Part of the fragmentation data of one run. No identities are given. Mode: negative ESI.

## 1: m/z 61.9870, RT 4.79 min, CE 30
61.987   1000

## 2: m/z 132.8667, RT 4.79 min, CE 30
132.867   1000 | 115.003   25 | 75.008   18 | 72.992   26 | 71.013   11

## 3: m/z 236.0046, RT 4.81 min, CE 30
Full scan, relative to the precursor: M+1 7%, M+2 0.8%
142.998   100 | 61.987   1000

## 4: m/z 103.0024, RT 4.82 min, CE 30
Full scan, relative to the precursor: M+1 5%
103.003   57 | 59.013   1000

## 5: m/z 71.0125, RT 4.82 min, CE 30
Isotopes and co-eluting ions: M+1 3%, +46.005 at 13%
71.013   1000 | 68.997   39 | 53.002   103

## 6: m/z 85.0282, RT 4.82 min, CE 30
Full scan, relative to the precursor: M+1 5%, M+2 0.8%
85.028   394 | 58.733   68 | 57.033   499 | 55.018   1000

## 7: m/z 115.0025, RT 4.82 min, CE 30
87.008   1000 | 71.013   426 | 59.013   651

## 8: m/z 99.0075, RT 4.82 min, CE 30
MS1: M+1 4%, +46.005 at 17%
99.007   100 | 71.013   1000 | 53.002   41

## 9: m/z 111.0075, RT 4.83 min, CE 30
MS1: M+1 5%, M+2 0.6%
111.008   165 | 83.013   1000 | 55.018   283

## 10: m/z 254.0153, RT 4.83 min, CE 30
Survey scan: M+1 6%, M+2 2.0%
61.987   1000

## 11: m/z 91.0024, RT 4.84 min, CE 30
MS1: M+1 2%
82.273   994 | 74.298   1000 | 67.058   900 | 55.455   980

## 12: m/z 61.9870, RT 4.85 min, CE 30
61.987   1000

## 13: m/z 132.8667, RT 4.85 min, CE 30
132.867   1000 | 115.003   7 | 75.008   22 | 72.992   18 | 71.013   6

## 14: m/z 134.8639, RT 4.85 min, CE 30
134.864   1000 | 90.971   5 | 71.881   5

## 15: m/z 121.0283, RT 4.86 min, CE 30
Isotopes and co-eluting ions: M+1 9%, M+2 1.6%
121.028   1000 | 61.578   45 | 61.574   57

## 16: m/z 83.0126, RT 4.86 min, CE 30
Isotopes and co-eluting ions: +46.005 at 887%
83.013   1000 | 73.951   54 | 55.018   801

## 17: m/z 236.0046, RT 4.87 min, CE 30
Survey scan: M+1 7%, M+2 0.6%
142.998   104 | 61.987   1000

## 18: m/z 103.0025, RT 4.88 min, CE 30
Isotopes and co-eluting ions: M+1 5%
103.003   46 | 59.013   1000

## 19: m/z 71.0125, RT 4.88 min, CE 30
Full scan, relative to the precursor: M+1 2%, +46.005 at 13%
71.013   1000 | 68.997   36 | 53.002   106

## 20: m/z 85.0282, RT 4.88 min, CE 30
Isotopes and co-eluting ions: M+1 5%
85.028   583 | 82.949   132 | 57.033   762 | 55.018   1000 | 52.898   138

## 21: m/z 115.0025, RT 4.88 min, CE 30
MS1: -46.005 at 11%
115.002   76 | 102.059   77 | 87.007   170 | 71.013   1000 | 59.013   157

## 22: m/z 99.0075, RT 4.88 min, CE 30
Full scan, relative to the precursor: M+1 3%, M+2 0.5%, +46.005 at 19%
99.008   118 | 71.013   1000 | 53.002   50

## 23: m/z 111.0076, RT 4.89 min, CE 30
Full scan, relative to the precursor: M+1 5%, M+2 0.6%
111.008   184 | 83.013   1000 | 55.018   269

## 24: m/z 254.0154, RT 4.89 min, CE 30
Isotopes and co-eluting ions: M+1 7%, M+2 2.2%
61.987   1000

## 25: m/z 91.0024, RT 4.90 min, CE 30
88.295   910 | 74.736   809 | 64.866   1000 | 63.761   799

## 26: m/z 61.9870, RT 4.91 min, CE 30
61.987   1000

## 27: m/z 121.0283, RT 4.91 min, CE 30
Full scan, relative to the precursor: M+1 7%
121.028   1000 | 83.894   27 | 80.778   28 | 68.612   28

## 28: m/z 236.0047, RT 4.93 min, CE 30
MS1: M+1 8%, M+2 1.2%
142.998   104 | 121.028   59 | 61.987   1000

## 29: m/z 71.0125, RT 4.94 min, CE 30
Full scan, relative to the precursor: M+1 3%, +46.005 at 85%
71.013   1000 | 68.997   37 | 53.002   110

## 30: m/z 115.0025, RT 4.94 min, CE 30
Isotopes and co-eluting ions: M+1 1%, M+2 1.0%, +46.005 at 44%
115.002   51 | 87.007   60 | 71.013   1000 | 59.012   37

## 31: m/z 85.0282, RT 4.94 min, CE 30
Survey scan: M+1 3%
85.028   287 | 63.885   134 | 57.033   613 | 55.018   1000 | 50.936   148

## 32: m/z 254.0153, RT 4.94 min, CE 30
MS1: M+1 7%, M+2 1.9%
61.987   1000

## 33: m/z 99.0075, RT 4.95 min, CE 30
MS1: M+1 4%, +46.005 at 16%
99.008   104 | 71.013   1000 | 53.002   44

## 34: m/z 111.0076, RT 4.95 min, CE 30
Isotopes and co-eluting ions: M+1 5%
111.007   193 | 83.013   1000 | 55.018   270

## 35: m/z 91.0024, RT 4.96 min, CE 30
76.331   1000

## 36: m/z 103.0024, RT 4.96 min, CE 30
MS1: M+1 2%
59.012   1000

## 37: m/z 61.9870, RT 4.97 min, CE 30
61.987   1000

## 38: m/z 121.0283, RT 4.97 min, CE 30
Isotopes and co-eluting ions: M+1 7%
121.028   1000 | 97.128   26 | 78.705   26

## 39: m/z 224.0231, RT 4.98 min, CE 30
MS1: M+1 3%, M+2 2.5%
224.023   133 | 178.017   83 | 149.986   1000 | 61.987   160

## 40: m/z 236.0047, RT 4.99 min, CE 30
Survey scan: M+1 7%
142.998   100 | 61.987   1000

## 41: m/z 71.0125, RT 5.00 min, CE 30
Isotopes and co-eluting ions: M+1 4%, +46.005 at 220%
71.013   1000 | 68.997   29 | 53.002   117

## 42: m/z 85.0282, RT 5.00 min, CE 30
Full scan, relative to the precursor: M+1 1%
85.028   344 | 57.033   689 | 55.018   1000 | 51.028   163

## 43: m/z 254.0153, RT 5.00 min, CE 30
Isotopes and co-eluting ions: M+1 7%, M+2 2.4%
61.987   1000

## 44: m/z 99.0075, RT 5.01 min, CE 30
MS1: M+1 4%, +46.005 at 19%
99.008   100 | 71.013   1000 | 53.002   32

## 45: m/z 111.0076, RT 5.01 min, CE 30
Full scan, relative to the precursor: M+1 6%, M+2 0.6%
111.008   179 | 83.013   1000 | 55.018   224

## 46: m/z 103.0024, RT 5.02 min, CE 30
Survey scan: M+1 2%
103.003   51 | 59.013   1000

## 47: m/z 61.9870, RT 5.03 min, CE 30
61.987   1000

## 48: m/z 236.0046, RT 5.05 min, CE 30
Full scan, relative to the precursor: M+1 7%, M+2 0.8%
142.998   112 | 61.987   1000

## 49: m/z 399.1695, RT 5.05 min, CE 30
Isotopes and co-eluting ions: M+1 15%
353.166   1000 | 262.555   601 | 242.911   499 | 116.377   526 | 104.495   526 | 102.449   521 | 83.555   645

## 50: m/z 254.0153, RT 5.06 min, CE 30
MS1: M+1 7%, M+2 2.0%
61.987   1000

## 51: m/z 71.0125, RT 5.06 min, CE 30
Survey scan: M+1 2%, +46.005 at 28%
71.013   1000 | 68.997   31 | 53.002   111

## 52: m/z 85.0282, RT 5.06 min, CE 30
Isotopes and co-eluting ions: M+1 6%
57.033   422 | 55.018   1000 | 54.433   184 | 51.650   155 | 51.311   149

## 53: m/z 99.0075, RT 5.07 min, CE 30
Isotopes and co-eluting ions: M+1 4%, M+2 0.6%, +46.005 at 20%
99.008   90 | 71.013   1000 | 53.002   47

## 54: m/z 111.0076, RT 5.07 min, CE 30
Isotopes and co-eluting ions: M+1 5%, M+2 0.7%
111.008   165 | 83.013   1000 | 55.018   263

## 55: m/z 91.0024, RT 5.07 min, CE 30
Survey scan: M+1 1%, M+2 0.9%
82.625   927 | 79.402   885 | 73.551   1000 | 69.174   795

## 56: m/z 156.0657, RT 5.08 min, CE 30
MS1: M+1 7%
156.066   118 | 114.055   1000

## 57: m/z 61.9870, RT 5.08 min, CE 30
61.987   1000

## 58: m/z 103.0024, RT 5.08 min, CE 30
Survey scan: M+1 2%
59.013   1000

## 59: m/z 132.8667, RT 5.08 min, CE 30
132.867   1000 | 115.002   15 | 75.007   6 | 72.992   16 | 71.012   7

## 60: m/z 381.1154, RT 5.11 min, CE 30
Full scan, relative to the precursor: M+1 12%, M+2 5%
61.987   1000

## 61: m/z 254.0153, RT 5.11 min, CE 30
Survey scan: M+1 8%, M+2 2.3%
61.987   1000

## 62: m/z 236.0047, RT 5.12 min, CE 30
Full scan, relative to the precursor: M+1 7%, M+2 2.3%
142.998   103 | 61.987   1000

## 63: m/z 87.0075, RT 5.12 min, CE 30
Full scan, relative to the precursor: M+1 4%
87.007   1000 | 77.574   27 | 75.889   23 | 71.798   26 | 65.198   26 | 65.139   27 | 59.013   41 | 58.666   25 | 52.557   25

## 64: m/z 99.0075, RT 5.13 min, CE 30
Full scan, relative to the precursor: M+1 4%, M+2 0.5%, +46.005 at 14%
99.008   76 | 71.013   1000

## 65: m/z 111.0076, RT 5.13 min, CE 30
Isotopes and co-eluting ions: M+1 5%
111.008   166 | 83.013   1000 | 55.018   271

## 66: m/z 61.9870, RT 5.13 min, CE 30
61.987   1000

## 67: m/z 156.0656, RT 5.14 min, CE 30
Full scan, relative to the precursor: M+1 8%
156.066   117 | 114.055   1000

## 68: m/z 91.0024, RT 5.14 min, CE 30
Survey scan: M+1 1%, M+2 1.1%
84.408   847 | 83.449   981 | 73.232   953 | 68.619   1000 | 64.777   969 | 62.321   967 | 52.376   958

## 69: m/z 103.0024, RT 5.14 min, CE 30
103.003   30 | 59.013   1000

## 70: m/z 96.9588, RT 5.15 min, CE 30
96.959   1000 | 79.956   54 | 78.958   10

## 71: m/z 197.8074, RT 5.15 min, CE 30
197.807   1000 | 162.838   851 | 160.841   314

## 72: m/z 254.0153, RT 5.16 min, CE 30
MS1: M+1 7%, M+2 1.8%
61.987   1000

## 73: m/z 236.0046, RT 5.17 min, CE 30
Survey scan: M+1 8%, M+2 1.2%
142.998   107 | 61.987   1000

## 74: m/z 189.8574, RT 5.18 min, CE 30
189.858   151 | 161.875   470 | 143.864   1000 | 61.987   158

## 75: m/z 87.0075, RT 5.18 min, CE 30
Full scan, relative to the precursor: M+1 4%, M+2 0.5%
87.007   1000 | 67.113   33 | 64.899   33 | 63.831   32 | 59.013   35 | 51.106   37

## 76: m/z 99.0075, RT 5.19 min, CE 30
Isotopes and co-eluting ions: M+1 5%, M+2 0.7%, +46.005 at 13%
99.008   80 | 71.013   1000 | 53.002   60

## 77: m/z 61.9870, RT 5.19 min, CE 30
61.987   1000

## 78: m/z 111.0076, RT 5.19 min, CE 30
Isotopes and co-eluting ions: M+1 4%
111.008   207 | 83.013   1000 | 55.018   235

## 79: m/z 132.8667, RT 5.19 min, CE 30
132.867   1000 | 115.002   11 | 75.008   11 | 72.992   8 | 71.013   19 | 54.970   6 | 51.920   5

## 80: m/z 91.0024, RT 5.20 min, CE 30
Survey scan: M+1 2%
87.277   1000 | 79.685   878 | 66.851   875

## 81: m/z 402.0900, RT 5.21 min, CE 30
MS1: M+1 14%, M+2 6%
402.090   913 | 259.013   58 | 160.079   47 | 96.959   1000 | 95.951   359 | 79.956   115 | 74.990   401

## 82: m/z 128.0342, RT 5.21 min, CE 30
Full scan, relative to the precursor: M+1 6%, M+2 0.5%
128.034   1000 | 82.028   13

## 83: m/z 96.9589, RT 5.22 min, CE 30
96.959   1000 | 79.956   49 | 78.958   16

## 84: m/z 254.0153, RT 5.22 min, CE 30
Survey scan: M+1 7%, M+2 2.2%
61.987   1000

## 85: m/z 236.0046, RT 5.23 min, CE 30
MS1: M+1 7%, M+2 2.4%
142.998   98 | 61.987   1000

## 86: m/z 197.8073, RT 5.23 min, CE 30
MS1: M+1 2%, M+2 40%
197.807   1000 | 162.838   737 | 160.841   279

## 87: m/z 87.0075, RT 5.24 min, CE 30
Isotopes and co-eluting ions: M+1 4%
87.008   1000 | 70.720   57 | 67.734   49 | 67.372   60 | 57.452   46

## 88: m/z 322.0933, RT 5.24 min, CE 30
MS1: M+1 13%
322.093   1000 | 202.051   48 | 160.040   32 | 159.032   885

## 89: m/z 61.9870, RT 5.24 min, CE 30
61.987   1000

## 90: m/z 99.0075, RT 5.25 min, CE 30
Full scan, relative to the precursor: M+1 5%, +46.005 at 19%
99.007   108 | 71.013   1000 | 53.002   39

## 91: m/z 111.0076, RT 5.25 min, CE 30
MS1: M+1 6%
111.008   168 | 83.013   1000 | 55.018   260

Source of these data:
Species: Arabidopsis thaliana
Instrument: Thermo Q Exactive HF hybrid Orbitrap
Preparation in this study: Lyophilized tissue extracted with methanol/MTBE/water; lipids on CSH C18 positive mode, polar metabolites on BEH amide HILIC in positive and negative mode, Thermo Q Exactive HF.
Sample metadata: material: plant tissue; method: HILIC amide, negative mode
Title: Arabidopsis Nit1 knockout metabolomics
